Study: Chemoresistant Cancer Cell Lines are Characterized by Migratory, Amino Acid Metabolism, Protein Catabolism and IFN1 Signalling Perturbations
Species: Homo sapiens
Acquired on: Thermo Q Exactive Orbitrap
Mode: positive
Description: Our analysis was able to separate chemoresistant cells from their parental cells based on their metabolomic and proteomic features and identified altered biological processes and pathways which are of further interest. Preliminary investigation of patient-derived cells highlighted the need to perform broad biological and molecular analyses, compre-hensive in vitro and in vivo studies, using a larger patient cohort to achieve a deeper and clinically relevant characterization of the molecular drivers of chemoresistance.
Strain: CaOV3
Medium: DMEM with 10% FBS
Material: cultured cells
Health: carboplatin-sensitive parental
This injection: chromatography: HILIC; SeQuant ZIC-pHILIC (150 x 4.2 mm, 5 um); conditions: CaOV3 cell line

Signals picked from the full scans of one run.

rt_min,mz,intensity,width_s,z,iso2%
13.51,371.1556,1.2e6,8,-,-
13.52,247.0167,2.7e6,22,-,-
13.52,130.0500,1.6e6,23,-,-
13.52,203.0725,1.4e6,15,-,-
13.52,85.0286,1.3e6,16,-,-
13.52,315.9812,1.3e6,11,-,-
13.52,144.0658,1.1e6,34,-,-
13.52,135.0031,1.0e6,19,-,-
13.54,391.1016,4.6e6,14,-,-
13.54,277.0894,2.5e6,15,-,-
13.54,198.9957,2.4e6,21,-,-
13.54,265.0270,1.8e6,16,-,-
13.54,371.0165,1.6e6,17,-,-
13.54,445.1370,1.1e6,6,-,-
13.54,427.0800,1.1e6,12,-,-
13.55,386.1459,4.9e6,15,-,-
13.55,145.0495,2.7e6,23,-,-
13.55,181.0084,2.6e6,15,-,-
13.55,86.0964,2.4e6,8,-,-
13.55,389.1667,2.3e6,15,-,-
13.55,413.0837,2.3e6,14,-,-
13.55,127.0391,1.8e6,19,-,-
13.55,192.0744,1.2e6,18,-,-
13.57,383.1158,3.2e6,15,-,-
13.57,220.0641,1.7e6,15,-,-
13.57,377.1407,1.1e6,7,-,-
13.58,351.1579,1.7e6,16,-,-
13.58,172.0671,1.3e6,15,-,-
13.60,225.0345,3.6e6,21,-,-
13.60,622.9638,2.9e6,19,-,-
13.60,264.1074,2.8e6,11,-,-
13.61,280.0410,1.7e6,15,-,-
13.61,365.2032,1.1e6,18,-,-
13.63,432.0465,1.8e6,9,-,-
13.64,120.0657,2.6e6,16,-,-
13.64,236.0726,2.5e6,19,-,-
13.64,494.0472,2.2e6,14,-,-
13.64,176.0918,2.0e6,26,-,-
13.64,314.0846,1.9e6,12,-,-
13.64,318.0537,1.7e6,5,-,-
